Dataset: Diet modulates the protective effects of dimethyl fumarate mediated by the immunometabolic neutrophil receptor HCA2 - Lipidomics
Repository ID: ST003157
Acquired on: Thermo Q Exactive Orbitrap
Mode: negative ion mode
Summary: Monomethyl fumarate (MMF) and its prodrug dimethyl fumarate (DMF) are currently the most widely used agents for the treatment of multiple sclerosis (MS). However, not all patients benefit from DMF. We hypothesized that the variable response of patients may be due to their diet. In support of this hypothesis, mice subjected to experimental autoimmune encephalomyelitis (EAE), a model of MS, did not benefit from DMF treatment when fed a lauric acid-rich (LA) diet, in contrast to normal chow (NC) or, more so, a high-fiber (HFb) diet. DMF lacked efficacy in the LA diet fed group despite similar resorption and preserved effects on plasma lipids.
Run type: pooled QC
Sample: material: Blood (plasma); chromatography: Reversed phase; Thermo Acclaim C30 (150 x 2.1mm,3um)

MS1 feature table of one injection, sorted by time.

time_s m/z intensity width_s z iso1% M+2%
2204 833.862 1.4e5 9 - - -
2204 731.881 1.3e5 9 - - -
2204 1554.737 1.3e5 12 - - -
2204 1486.752 1.3e5 9 - - -
2204 1241.785 1.2e5 8 1 59 -
2204 1112.821 1.2e5 12 - - -
2204 616.930 1.2e5 13 - - -
2204 1540.722 1.1e5 10 - - -
2204 697.887 1.1e5 9 - - -
2204 888.881 1.1e5 18 - - -
2204 956.869 1.1e5 17 - - -
2204 820.892 1.0e5 13 - - -
2204 908.858 1.0e5 10 - - -
2204 1092.844 9.1e4 7 - - -
2204 548.942 8.7e4 10 - - -
2204 772.882 8.7e4 8 - - -
2204 1106.807 8.2e4 12 - - -
2204 1024.856 8.1e4 32 - - -
2204 604.872 7.1e4 12 - - -
2204 963.328 7.0e4 10 2 115 -
2204 606.039 7.0e4 14 - - -
2204 1160.831 6.1e4 10 - - -
2204 1228.814 5.9e4 10 - - -
2204 668.842 5.5e4 12 - - -
2204 808.840 5.2e4 16 - - -
2204 1432.772 4.7e4 13 - - -
2204 736.830 4.3e4 12 - - -
2204 1296.799 4.3e4 13 - - -
2204 1442.743 4.1e4 10 - - -
2207 329.030 2.2e5 8 - - -
2207 351.012 1.4e5 6 - - -
2207 560.904 8.9e4 12 - - -
2207 419.000 6.9e4 6 - - -
2207 850.904 6.9e4 12 - - -
2207 782.916 6.5e4 12 - - -
2207 1038.814 5.9e4 12 - - -
2207 714.928 5.5e4 12 - - -
2207 918.892 5.4e4 10 - - -
2207 696.878 4.6e4 12 - - -
2207 1138.786 3.4e4 16 - - -
2210 698.875 1.1e5 7 - - -
2210 766.862 1.1e5 14 - - -
2210 630.887 9.2e4 14 - - -
2210 834.850 7.2e4 14 - - -
2210 970.827 6.0e4 14 - - -
2210 902.839 5.9e4 14 - - -
2210 780.878 4.9e4 7 - - -
2210 712.890 4.4e4 7 - - -
2210 848.865 3.8e4 7 - - -
2210 562.899 3.7e4 7 - - -
2210 547.959 3.4e4 23 - - -
2210 984.843 3.4e4 7 - - -
2210 615.947 3.2e4 13 - - -
2210 644.903 3.1e4 7 - - -
2212 887.898 3.3e4 8 - - -
2213 483.798 9.3e4 19 - - -
2213 469.782 8.2e4 20 - - -
2213 498.786 5.9e4 8 - - -
2213 394.891 4.6e4 10 - - -
2213 512.801 4.0e4 11 - - -
2216 650.872 3.6e4 20 - - -
2216 718.860 3.3e4 14 - - -
2237 469.784 1.4e5 7 - - -
2237 483.799 1.3e5 7 - - -
2237 352.855 6.0e4 7 - - -
2237 500.787 5.5e4 10 - - -
2237 674.729 5.0e4 5 - - -
2237 497.815 4.8e4 7 - - -
2237 366.871 4.7e4 7 - - -
2237 465.789 4.7e4 8 1 22 60
2237 413.794 4.5e4 7 - - -
2237 514.803 4.0e4 10 - - -
2237 479.805 4.0e4 8 1 21 59
2237 498.787 3.8e4 7 - - -
2237 660.713 3.5e4 10 - - -
2237 688.745 3.4e4 10 - - -
2237 512.803 3.2e4 7 - - -
2260 469.783 7.0e4 10 1 12 -
2260 483.799 6.9e4 7 1 14 -
2260 500.787 3.2e4 7 - - -
2260 498.787 3.2e4 10 - - -
